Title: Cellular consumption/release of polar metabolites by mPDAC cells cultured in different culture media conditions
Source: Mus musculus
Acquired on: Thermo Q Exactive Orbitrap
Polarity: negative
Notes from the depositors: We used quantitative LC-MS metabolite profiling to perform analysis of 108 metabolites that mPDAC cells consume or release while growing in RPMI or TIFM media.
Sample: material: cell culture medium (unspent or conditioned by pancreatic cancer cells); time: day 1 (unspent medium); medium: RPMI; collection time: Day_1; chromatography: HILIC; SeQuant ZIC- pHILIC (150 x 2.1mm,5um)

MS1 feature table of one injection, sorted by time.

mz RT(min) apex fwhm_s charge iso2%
138.021 0.11 2.2e4 6 - -
335.037 0.15 1.8e4 9 - -
115.005 0.17 4.5e4 54 - -
275.882 0.17 1.8e4 5 - -
662.407 0.21 1.8e4 22 - -
638.152 0.23 2.3e4 9 - -
662.393 0.23 1.7e4 12 - -
436.861 0.25 1.9e4 7 - -
194.917 0.25 1.8e4 10 - -
76.971 0.27 1.1e5 9 - -
159.541 0.29 3.4e4 15 - -
138.021 0.32 1.9e4 15 - -
553.792 0.32 1.7e4 9 - -
96.010 0.34 1.2e5 116 - -
94.978 0.38 3.2e4 33 - -
94.984 0.44 2.9e4 12 - -
865.179 0.44 2.0e4 18 - -
76.971 0.46 1.0e5 6 - -
176.896 0.46 1.8e4 7 - -
96.978 0.50 1.2e5 72 - -
662.393 0.50 1.9e4 27 - -
94.978 0.66 3.3e4 33 - -
76.971 0.68 1.0e5 22 - -
865.180 0.70 1.7e4 18 - -
398.876 0.72 2.3e4 71 - -
94.984 0.74 2.9e4 18 - -
143.072 0.76 1.7e4 84 - -
424.037 0.82 2.4e4 9 - -
638.172 0.82 2.1e4 6 - -
159.600 0.90 1.7e4 57 - -
331.002 0.90 1.7e4 75 - -
159.539 0.92 3.1e4 10 - -
93.010 0.96 2.0e4 16 - -
138.021 0.96 1.8e4 32 - -
360.891 0.98 1.7e4 22 - -
277.966 1.00 2.9e4 43 - -
638.160 1.00 2.4e4 12 - -
423.994 1.00 2.1e4 7 - -
662.400 1.00 1.8e4 13 - -
76.971 1.02 1.2e5 12 - -
94.984 1.04 2.9e4 15 - -
145.985 1.07 2.0e4 15 - -
118.042 1.07 1.7e4 21 - -
638.170 1.09 2.3e4 19 - -
254.884 1.11 6.1e4 90 - -
93.010 1.11 2.2e4 33 - -
540.835 1.11 1.7e4 74 - -
76.971 1.13 1.1e5 9 - -
159.542 1.17 3.1e4 29 - -
380.865 1.25 2.0e4 43 - -
424.008 1.29 2.7e4 6 - -
141.925 1.31 3.8e4 29 - -
485.137 1.33 2.1e4 30 - -
94.973 1.33 2.0e4 18 - -
865.165 1.33 1.8e4 12 - -
662.393 1.35 1.8e4 12 - -
638.152 1.39 1.7e4 7 - -
499.153 1.41 2.2e4 33 - -
201.115 1.41 1.8e4 27 - -
411.093 1.43 5.4e4 49 - -
440.875 1.45 2.3e4 10 - -
232.926 1.47 5.5e4 72 - -
107.935 1.47 2.0e4 43 - -
174.956 1.49 3.5e4 91 - -
137.942 1.51 3.0e4 24 - -
424.035 1.51 2.6e4 7 - -
294.906 1.53 1.9e4 24 - -
115.922 1.55 2.2e4 29 - -
313.933 1.55 1.8e4 56 - -
154.948 1.57 3.8e4 13 - -
162.961 1.59 2.4e4 49 - -
662.395 1.59 1.9e4 9 - -
159.547 1.61 1.7e4 11 - -
105.937 1.65 3.6e4 90 - -
103.016 1.65 1.8e4 16 - -
540.835 1.65 1.7e4 6 - -
116.026 1.67 2.2e4 10 - -
145.985 1.67 1.9e4 27 - -
96.978 1.69 1.3e5 70 - -
122.968 1.69 3.4e4 11 - -
208.936 1.73 5.6e4 6 - -
142.918 1.73 2.6e4 14 - -
210.933 1.73 2.2e4 19 - -
140.920 1.75 2.7e4 8 - -
240.145 1.77 1.9e4 36 - -
828.679 1.79 4.2e4 6 - -
766.654 1.79 3.2e4 5 - -
292.194 1.79 2.8e4 4 - -
916.612 1.81 6.0e4 6 - -
900.664 1.81 4.4e4 6 - -
797.637 1.83 1.8e5 23 - -
785.645 1.83 1.7e5 12 - -
479.289 1.83 8.3e4 6 - -
239.061 1.85 1.5e5 16 - -
316.183 1.85 8.3e4 8 - -
188.094 1.85 6.5e4 6 - -
796.626 1.87 1.7e5 22 - -
775.626 1.87 1.7e5 17 - -
134.896 1.87 1.2e5 7 - -
807.677 1.87 1.2e5 9 - -
752.644 1.89 2.0e5 20 - -
321.213 1.89 1.7e5 19 - -
312.301 1.89 1.5e5 17 - -
906.710 1.89 1.3e5 9 - -
368.250 1.89 6.2e4 5 - -
875.670 1.91 2.0e5 12 - -
165.042 1.91 1.9e5 12 - -
385.318 1.91 1.8e5 14 - -
787.661 1.91 1.7e5 11 - -
878.688 1.91 1.7e5 27 - -
337.208 1.91 1.5e5 7 - -
811.708 1.91 1.4e5 8 - -
824.647 1.91 1.3e5 13 - -
506.353 1.91 1.3e5 9 - -
188.418 1.91 1.2e5 15 - -
258.243 1.91 1.2e5 21 - -
350.358 1.91 1.2e5 8 - -
136.086 1.91 1.1e5 15 - -
119.312 1.91 1.0e5 20 - -
192.224 1.91 9.6e4 7 - -
227.529 1.91 9.5e4 16 - -
287.176 1.91 8.9e4 8 - -
72.690 1.91 7.5e4 16 - -
77.480 1.91 7.4e4 7 - -
210.348 1.93 1.8e5 12 - -
313.081 1.93 1.8e5 10 - -
395.247 1.93 1.8e5 8 - -
523.369 1.93 1.4e5 13 - -
192.245 1.93 1.3e5 16 - -
250.850 1.93 1.3e5 10 - -
76.971 1.93 1.2e5 47 - -
92.471 1.93 1.2e5 19 - -
423.933 1.93 1.2e5 8 - -
89.206 1.93 1.2e5 19 - -
312.354 1.93 1.2e5 10 - -
216.295 1.93 1.2e5 17 - -
158.589 1.93 1.2e5 17 - -
149.316 1.93 1.1e5 19 - -
133.056 1.93 1.1e5 17 - -
384.522 1.93 1.1e5 21 - -
130.846 1.93 1.1e5 15 - -
638.231 1.93 1.1e5 8 - -
168.752 1.93 1.1e5 14 - -
403.310 1.93 1.1e5 23 - -
105.986 1.93 1.0e5 7 - -
232.613 1.93 1.0e5 8 - -
97.989 1.93 1.0e5 19 - -
108.137 1.93 1.0e5 19 - -
81.553 1.93 9.8e4 20 - -
85.200 1.93 9.8e4 7 - -
104.413 1.93 9.6e4 19 - -
211.099 1.93 8.9e4 9 - -
85.188 1.93 8.4e4 8 - -
155.717 1.93 8.2e4 8 - -
75.796 1.93 7.2e4 6 - -
115.965 1.93 6.3e4 12 - -
715.617 1.95 2.0e5 13 1 -
684.554 1.95 2.0e5 14 - -
294.399 1.95 1.7e5 14 - -
755.664 1.95 1.7e5 22 - -
662.409 1.95 1.5e5 19 - -
683.500 1.95 1.3e5 12 - -
256.742 1.95 1.3e5 16 - -
586.763 1.95 1.3e5 13 - -
301.903 1.95 1.2e5 10 - -
904.694 1.95 1.2e5 27 - -
264.922 1.95 1.2e5 16 - -
436.947 1.95 1.1e5 10 - -
152.923 1.95 1.1e5 15 - -
86.409 1.95 1.1e5 10 - -
85.250 1.95 1.1e5 12 - -
97.521 1.95 1.1e5 19 - -
179.924 1.95 1.0e5 15 - -
133.802 1.95 9.7e4 12 - -
138.035 1.95 9.6e4 8 - -
109.795 1.95 9.5e4 19 - -
74.531 1.95 9.4e4 15 - -
77.287 1.95 8.9e4 15 - -
79.105 1.95 8.9e4 17 - -
107.594 1.95 8.7e4 19 - -
98.940 1.95 8.6e4 8 - -
74.844 1.95 8.3e4 16 - -
209.604 1.95 8.0e4 6 - -
98.820 1.95 7.9e4 13 - -
173.090 1.95 7.8e4 9 - -
71.795 1.95 7.0e4 6 - -
523.377 1.97 1.9e5 9 - -
751.634 1.97 1.9e5 17 - -
662.396 1.97 1.9e5 21 - -
159.600 1.97 1.8e5 13 - -
865.163 1.97 1.8e5 13 - -
159.483 1.97 1.6e5 19 - -
279.166 1.97 1.5e5 13 - -
144.137 1.97 1.5e5 15 - -
254.238 1.97 1.4e5 12 - -
294.404 1.97 1.4e5 20 - -
162.539 1.97 1.3e5 15 - -
360.118 1.97 1.3e5 16 - -
128.692 1.97 1.2e5 20 - -
221.007 1.97 1.1e5 20 - -
184.704 1.97 1.1e5 20 - -
88.799 1.97 1.1e5 9 - -
85.186 1.97 1.1e5 9 - -
237.872 1.97 1.0e5 13 - -
165.601 1.97 9.6e4 22 - -
121.884 1.97 9.5e4 17 - -
173.092 1.97 9.5e4 8 - -
74.173 1.97 9.3e4 14 - -
113.226 1.97 8.8e4 17 - -
152.012 1.97 8.8e4 20 - -
125.903 1.97 8.8e4 14 - -
82.636 1.97 8.7e4 19 - -
94.773 1.97 8.5e4 9 - -
90.031 1.97 8.3e4 19 - -
75.477 1.97 7.6e4 20 - -
74.220 1.97 6.4e4 16 - -
457.230 1.99 2.0e5 21 - -
270.254 1.99 1.3e5 15 - -
423.941 1.99 1.3e5 21 - -
523.385 1.99 1.3e5 15 - -
355.269 1.99 1.3e5 26 - -
317.322 1.99 1.1e5 8 - -
85.209 1.99 1.1e5 15 - -
118.993 1.99 1.0e5 304 - -
137.998 1.99 1.0e5 16 - -
197.527 1.99 9.4e4 17 - -
141.648 1.99 8.7e4 9 - -
98.825 1.99 8.6e4 10 - -
74.222 1.99 8.1e4 9 - -
279.235 1.99 7.9e4 21 - -
640.406 2.01 1.7e5 13 - -
299.262 2.01 1.3e5 10 - -
269.123 2.01 1.2e5 9 - -
327.236 2.01 1.1e5 12 - -
133.053 2.01 1.0e5 22 - -
99.418 2.01 9.8e4 15 - -
176.458 2.01 9.2e4 21 - -
286.276 2.01 8.8e4 24 - -
230.305 2.01 8.4e4 6 - -
115.603 2.01 8.3e4 23 - -
94.774 2.01 7.8e4 12 - -
85.205 2.01 6.3e4 14 - -
410.225 2.03 2.1e5 12 - -
385.181 2.03 1.4e5 12 - -
469.734 2.03 1.4e5 12 - -
353.203 2.03 1.3e5 14 - -
167.043 2.03 1.1e5 20 - -
390.289 2.03 1.1e5 8 - -
211.733 2.03 1.1e5 20 - -
91.041 2.03 9.6e4 8 - -
86.022 2.03 6.5e4 12 - -
146.692 2.05 1.0e5 19 - -
85.221 2.05 8.4e4 8 - -
80.141 2.05 7.2e4 13 - -
301.241 2.06 1.5e5 14 - -
875.669 2.06 1.3e5 7 - -
269.273 2.06 1.2e5 10 - -
102.876 2.06 8.0e4 21 - -
253.219 2.08 1.3e5 20 - -
283.223 2.08 9.2e4 8 - -
188.094 2.08 7.9e4 19 - -
271.384 2.08 7.7e4 7 - -
199.172 2.10 1.9e5 15 - -
271.230 2.10 1.1e5 7 - -
255.204 2.10 8.5e4 8 - -
161.047 2.10 6.6e4 13 - -
255.276 2.12 1.7e5 8 - -
451.257 2.12 1.3e5 22 - -
296.292 2.12 7.4e4 6 - -
232.615 2.12 5.8e4 9 - -
229.056 2.14 1.8e5 9 - -
604.330 2.14 1.4e5 16 - -
499.296 2.14 1.4e5 13 - -
269.141 2.14 1.2e5 11 - -
857.687 2.14 1.2e5 10 - -
544.351 2.14 1.1e5 11 - -
584.361 2.14 8.8e4 21 - -
479.289 2.14 7.0e4 6 - -
86.409 2.14 4.2e4 12 - -
368.249 2.16 9.4e4 12 - -
455.194 2.16 5.9e4 15 - -
271.322 2.16 4.5e4 11 - -
194.990 2.16 4.2e4 7 - -
582.346 2.18 1.3e5 22 - -
437.243 2.18 8.9e4 9 - -
119.947 2.18 4.4e4 13 - -
117.436 2.18 4.3e4 12 - -
511.224 2.20 1.1e5 27 - -
105.001 2.20 9.5e4 254 - -
181.055 2.20 8.4e4 7 - -
141.925 2.20 4.0e4 15 - -
556.331 2.22 1.8e5 21 1 -
171.140 2.22 1.6e5 16 - -
499.359 2.22 1.6e5 16 - -
780.665 2.22 6.8e4 11 - -
117.020 2.22 6.3e4 178 - -
340.996 2.22 5.6e4 13 - -
539.255 2.24 8.8e4 20 - -
238.110 2.24 4.9e4 28 - -
132.869 2.24 4.4e4 9 - -
74.232 2.24 3.9e4 8 - -
78.919 2.24 3.8e4 49 - -
249.034 2.26 1.2e5 12 - -
201.024 2.26 7.7e4 9 - -
554.314 2.26 4.7e4 13 - -
134.896 2.26 3.6e4 21 - -
88.005 2.26 2.7e4 5 - -
335.018 2.28 5.8e4 7 - -
403.023 2.28 4.5e4 12 - -
301.902 2.28 2.6e4 14 - -
167.072 2.28 2.3e4 15 - -
424.011 2.32 7.0e4 8 - -
199.009 2.32 4.7e4 17 - -
149.996 2.32 4.3e4 34 - -
255.201 2.32 3.6e4 8 - -
510.227 2.32 3.6e4 11 - -
159.486 2.32 3.4e4 11 - -
122.026 2.32 3.3e4 55 - -
240.145 2.32 3.2e4 8 - -
72.391 2.32 2.5e4 9 - -
384.527 2.32 2.1e4 8 - -
148.954 2.34 1.8e5 12 - -
540.257 2.34 2.7e4 15 - -
121.030 2.34 2.1e4 8 - -
487.277 2.36 4.0e4 11 - -
87.046 2.36 3.1e4 13 - -
130.052 2.36 2.9e4 26 - -
253.219 2.36 2.8e4 24 - -
144.137 2.36 2.1e4 12 - -
74.843 2.36 1.7e4 8 - -
448.310 2.38 9.4e4 14 - -
242.178 2.38 7.1e4 11 - -
225.009 2.38 3.6e4 11 - -
199.001 2.38 3.5e4 57 - -
235.123 2.38 3.1e4 14 - -
523.384 2.38 2.3e4 11 - -
159.545 2.40 5.6e4 8 - -
721.569 2.40 3.4e4 9 - -
211.099 2.40 3.2e4 24 - -
164.979 2.40 3.0e4 7 - -
662.403 2.42 2.7e4 24 - -
178.967 2.42 2.6e4 20 - -
423.941 2.42 2.3e4 7 - -
469.731 2.42 2.1e4 10 - -
360.116 2.42 1.7e4 12 - -
159.086 2.44 9.3e4 10 - -
140.920 2.44 4.0e4 23 - -
115.004 2.44 3.7e4 13 - -
449.313 2.44 3.5e4 10 - -
475.271 2.44 2.9e4 11 - -
116.026 2.44 2.4e4 17 - -
93.010 2.44 2.1e4 13 - -
129.093 2.46 1.3e5 7 - -
226.020 2.46 3.7e4 14 - -
94.978 2.46 2.9e4 11 - -
128.998 2.46 2.9e4 70 - -
185.083 2.46 2.5e4 20 - -
194.990 2.46 2.0e4 10 - -
297.137 2.48 1.5e5 8 1 -
285.128 2.48 7.6e4 7 - -
171.104 2.48 4.9e4 18 - -
565.255 2.48 4.5e4 12 - -
145.088 2.48 2.3e4 8 - -
187.099 2.48 2.1e4 16 - -
79.958 2.48 1.7e4 26 - -
115.077 2.50 9.4e4 10 - -
207.014 2.50 9.3e4 10 - -
175.099 2.50 5.6e4 7 - -
85.030 2.50 5.3e4 181 - -
301.123 2.50 3.6e4 7 - -
215.094 2.50 3.5e4 14 - -
140.073 2.50 3.2e4 29 - -
638.150 2.50 2.5e4 10 - -
350.359 2.50 1.9e4 35 - -
129.057 2.52 1.4e5 13 - -
172.072 2.52 4.1e4 6 - -
192.947 2.52 4.0e4 10 - -
149.062 2.52 3.8e4 7 - -
190.147 2.52 2.9e4 10 - -
144.963 2.52 2.7e4 7 - -
199.099 2.52 2.5e4 13 - -
135.077 2.52 2.0e4 12 - -
372.160 2.54 3.2e4 6 - -
201.078 2.54 2.1e4 35 - -
340.206 2.54 2.1e4 23 - -
102.057 2.56 5.2e4 67 - -
171.068 2.56 3.0e4 12 - -
242.105 2.56 1.9e4 35 - -
173.047 2.56 1.7e4 44 - -
423.933 2.56 1.7e4 42 - -
145.050 2.58 4.7e4 11 - -
227.131 2.58 3.3e4 19 - -
94.993 2.58 1.9e4 21 - -
208.936 2.60 1.2e5 35 - -
239.999 2.60 3.6e4 13 - -
134.974 2.60 2.4e4 42 - -
153.077 2.60 2.2e4 11 - -
127.949 2.60 2.0e4 14 - -
174.963 2.60 1.7e4 33 - -
261.136 2.60 1.7e4 8 - -
